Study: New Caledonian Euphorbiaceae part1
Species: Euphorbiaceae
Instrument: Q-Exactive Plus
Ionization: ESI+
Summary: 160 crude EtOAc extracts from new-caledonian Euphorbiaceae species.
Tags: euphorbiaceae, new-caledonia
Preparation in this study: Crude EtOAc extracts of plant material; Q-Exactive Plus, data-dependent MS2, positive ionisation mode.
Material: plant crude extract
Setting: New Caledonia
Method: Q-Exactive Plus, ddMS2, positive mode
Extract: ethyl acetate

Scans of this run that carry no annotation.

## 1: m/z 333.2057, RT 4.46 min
95.0858(74)
107.0858(32)
117.0700(32)
155.0855(35)
161.0597(47)
175.0755(39)
185.0598(30)
185.1326(31)
199.0749(54)
215.1066(47)
217.1221(48)
227.1788(39)
245.1533(45)
269.1538(65)
269.1898(100)
287.2006(74)
297.1852(40)
333.2049(30)

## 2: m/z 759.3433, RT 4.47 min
189.0911(9)
217.1222(22)
314.0961(13)
340.1115(10)
342.1275(12)
343.0627(13)
358.0844(5)
368.1089(11)
371.0951(9)
386.1177(80)
387.1222(11)
388.1307(5)
404.1294(36)
405.1342(10)
459.1465(100)
460.1492(15)
718.3231(5)
719.3249(16)

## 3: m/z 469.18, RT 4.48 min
217.1223(2)
267.0836(2)
287.1097(2)
339.1041(2)
341.1207(4)
355.0987(2)
357.1160(3)
405.1364(6)
428.1512(33)
429.1531(4)
445.1668(3)
446.1623(100)
447.1654(16)
464.1738(2)

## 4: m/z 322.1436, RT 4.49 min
134.0602(1)
290.1176(1)
292.0964(18)
293.1001(2)
304.1330(2)
307.1202(5)
308.1230(1)
322.1436(100)

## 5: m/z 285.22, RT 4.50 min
81.0704(31)
93.0702(34)
95.0857(40)
105.0701(29)
107.0858(44)
109.1013(37)
119.0856(34)
121.1014(31)
133.1011(41)
145.1012(38)
147.1168(47)
159.1167(33)
173.1324(31)
185.1324(30)
199.1475(29)
211.1479(29)
267.2106(39)
285.2206(100)

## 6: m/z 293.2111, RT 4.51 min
55.0549(25)
67.0548(28)
69.0705(26)
71.0861(70)
79.0546(24)
81.0703(40)
91.0544(29)
93.0703(40)
95.0495(39)
95.0858(38)
99.0807(34)
107.0493(34)
107.0858(23)
133.1011(22)
151.1116(100)
161.0960(35)
163.1115(41)
177.1273(50)

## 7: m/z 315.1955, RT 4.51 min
93.0701(23)
95.0859(29)
107.0857(25)
109.1014(29)
119.0852(23)
121.1011(35)
131.0856(52)
133.1011(64)
135.1170(24)
163.0751(66)
175.0751(82)
203.1064(79)
227.1789(42)
251.1794(26)
269.1541(29)
269.1898(58)
297.1842(62)
315.1952(100)

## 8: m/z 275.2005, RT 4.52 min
67.0548(29)
69.0704(30)
71.0861(69)
81.0704(39)
91.0545(49)
93.0702(48)
95.0859(50)
99.0807(47)
105.0700(47)
119.0857(48)
133.1010(80)
147.1167(40)
151.1117(35)
159.1167(71)
161.0958(64)
163.1118(30)
257.1896(42)
275.2004(100)

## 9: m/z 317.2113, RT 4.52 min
81.0703(17)
91.0545(16)
109.1014(19)
117.0699(16)
131.0855(23)
133.1011(16)
145.1010(14)
161.0595(29)
171.1166(16)
173.1323(20)
175.0753(21)
177.0909(31)
203.1064(14)
205.1223(15)
213.1636(62)
231.1377(49)
259.1690(100)
317.2108(15)

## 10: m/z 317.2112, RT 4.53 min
81.0703(19)
91.0545(18)
99.0807(17)
107.0857(20)
109.1014(21)
117.0700(19)
131.0855(25)
133.1011(17)
161.0595(36)
171.1166(16)
173.1323(22)
175.0752(24)
177.0908(32)
213.1636(62)
214.1670(18)
231.1378(50)
259.1690(100)
260.1724(30)

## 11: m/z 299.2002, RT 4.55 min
83.0859(41)
97.1014(16)
109.1012(22)
121.1011(18)
131.0854(16)
135.1167(21)
143.0853(20)
157.1010(22)
171.1165(20)
187.0751(22)
197.1320(17)
201.0907(28)
215.1063(36)
229.1220(18)
243.1375(36)
253.1949(36)
271.1690(44)
299.2001(100)

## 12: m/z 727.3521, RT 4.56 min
268.0914(7)
284.0495(7)
298.0670(6)
298.1355(7)
311.1079(9)
324.1163(18)
326.1328(100)
327.1352(9)
340.1126(12)
356.1074(11)
358.1227(22)
430.1675(33)
493.2057(13)
511.2151(8)
521.2365(9)
539.2458(22)
627.3150(9)
642.3382(9)

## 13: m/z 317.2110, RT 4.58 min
81.0703(14)
91.0546(14)
99.0806(14)
107.0858(15)
109.1014(17)
117.0699(17)
131.0854(23)
133.1012(13)
135.1168(13)
161.0596(29)
173.1323(18)
175.0753(24)
177.0909(31)
205.1221(18)
213.1637(54)
231.1379(48)
259.1691(100)
317.2127(17)

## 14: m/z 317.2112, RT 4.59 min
81.0703(18)
91.0546(17)
107.0857(20)
109.1014(22)
117.0700(19)
131.0855(26)
133.1011(19)
145.1011(17)
161.0595(38)
173.1323(22)
175.0753(25)
177.0909(28)
205.1221(16)
213.1636(62)
231.1378(56)
259.1690(100)
260.1725(32)
317.2110(21)

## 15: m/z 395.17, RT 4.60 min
98.0967(100)
182.1539(18)
195.0988(4)
311.1169(50)

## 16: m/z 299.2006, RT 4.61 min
69.0704(5)
83.0859(9)
109.1017(4)
133.1008(3)
135.0804(100)
136.0834(5)
161.0963(3)
175.1117(4)
187.1116(14)
199.1114(4)
201.1273(10)
215.1064(4)
227.1430(3)
229.1216(4)
243.1381(4)
253.1952(3)
271.1698(3)
299.2003(11)

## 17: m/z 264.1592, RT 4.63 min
57.0706(16)
93.0340(4)
95.0494(23)
111.0442(9)
123.0441(100)
124.0475(4)
149.0231(25)
166.0497(99)
167.0535(4)
264.1591(17)

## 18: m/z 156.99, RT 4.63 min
53.9398(3)
72.9376(4)
74.9380(30)
78.9975(5)
92.9484(11)
97.0079(10)
106.9921(25)
110.0712(3)
113.9639(3)
114.9661(2)
115.9642(100)
125.0025(32)
126.9554(3)
133.9745(20)

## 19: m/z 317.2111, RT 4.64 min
81.0702(17)
99.0807(15)
107.0856(16)
109.1012(18)
117.0700(13)
121.1011(13)
131.0854(22)
133.1008(16)
161.0593(27)
171.1167(16)
173.1325(18)
175.0747(19)
177.0907(32)
205.1223(14)
213.1634(64)
231.1375(45)
259.1689(100)
317.2094(22)

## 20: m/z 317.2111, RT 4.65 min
81.0703(20)
83.0860(19)
91.0546(21)
107.0858(21)
109.1013(25)
117.0698(21)
131.0855(25)
133.1010(21)
145.1010(18)
161.0596(35)
173.1323(22)
175.0750(24)
177.0908(31)
213.1635(60)
231.1378(48)
259.1690(100)
260.1721(30)
317.2102(23)

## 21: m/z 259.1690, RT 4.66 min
55.0549(14)
69.0704(19)
91.0546(17)
117.0699(75)
119.0854(14)
131.0854(100)
143.0850(21)
145.1010(46)
157.1008(20)
159.1166(21)
161.0594(33)
173.1325(18)
201.1637(24)
207.8758(16)
213.1637(18)
225.8862(20)
231.1380(16)
259.1684(43)

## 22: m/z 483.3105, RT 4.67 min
81.0703(49)
95.0857(40)
105.0701(38)
107.0858(44)
119.0854(33)
121.1011(42)
133.1012(76)
145.1010(67)
147.1166(41)
149.0963(29)
159.1168(56)
161.1321(57)
173.1321(100)
175.1482(34)
185.1317(32)
187.1474(36)
199.1479(29)
219.1381(35)

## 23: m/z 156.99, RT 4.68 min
53.9397(2)
72.9376(3)
74.9380(30)
78.9974(4)
92.9484(9)
97.0078(10)
106.9921(24)
110.0714(3)
113.9639(3)
114.9654(3)
115.9641(100)
116.9727(2)
125.0025(30)
126.9553(4)
133.9745(21)
142.0777(2)

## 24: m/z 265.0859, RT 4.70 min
57.0705(4)
91.0545(62)
95.0493(8)
105.0337(4)
115.0545(7)
123.0441(28)
131.0489(13)
149.0232(7)
159.0435(24)
166.0494(22)
181.1008(3)
191.0852(9)
209.0958(28)
219.0801(23)
237.0906(100)
238.0942(7)
247.0746(13)
265.0842(3)

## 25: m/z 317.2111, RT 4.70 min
81.0701(20)
83.0859(24)
99.0807(20)
107.0858(24)
109.1013(28)
117.0700(26)
121.1009(23)
131.0854(26)
161.0595(53)
173.1324(29)
175.0753(32)
177.0909(27)
213.1635(58)
231.1378(55)
241.1585(21)
259.1690(100)
299.1997(20)
317.2100(28)

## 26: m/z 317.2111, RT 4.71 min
81.0703(31)
83.0859(24)
95.0857(23)
107.0858(28)
109.1013(39)
117.0699(24)
121.1012(33)
131.0855(36)
133.1012(24)
161.0596(45)
173.1321(25)
175.0752(36)
177.0908(28)
213.1637(54)
231.1376(48)
259.1690(100)
260.1725(32)
317.2110(26)

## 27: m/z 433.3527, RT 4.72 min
57.0705(83)
67.0548(53)
69.0703(28)
71.0859(29)
81.0702(94)
83.0859(51)
93.0701(48)
95.0858(100)
97.1013(23)
107.0856(55)
109.1013(62)
119.0856(24)
121.1013(67)
123.1167(27)
133.1011(24)
135.1169(38)
149.1323(24)
361.3084(27)

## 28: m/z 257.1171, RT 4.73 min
131.0490(20)
165.0696(6)
182.0725(4)
197.0958(23)
198.0990(2)
210.0672(7)
225.0907(100)
226.0943(8)
240.0963(4)
242.0929(2)
257.1174(3)

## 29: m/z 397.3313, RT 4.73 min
55.0549(20)
57.0706(84)
67.0548(63)
69.0705(38)
71.0861(35)
79.0547(19)
81.0703(96)
83.0860(42)
93.0702(46)
95.0858(100)
97.1016(25)
107.0857(43)
109.1014(52)
121.1013(53)
123.1168(21)
135.1167(40)
149.1324(24)
361.3100(22)

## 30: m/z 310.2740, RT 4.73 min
60.0451(23)
67.0548(20)
74.0605(18)
81.0703(21)
93.0702(27)
94.0655(11)
95.0858(17)
98.0969(9)
107.0857(12)
109.1014(11)
121.1012(10)
124.0758(19)
262.2526(10)
264.2685(15)
274.2525(24)
292.2633(100)
293.2664(11)
310.2745(24)
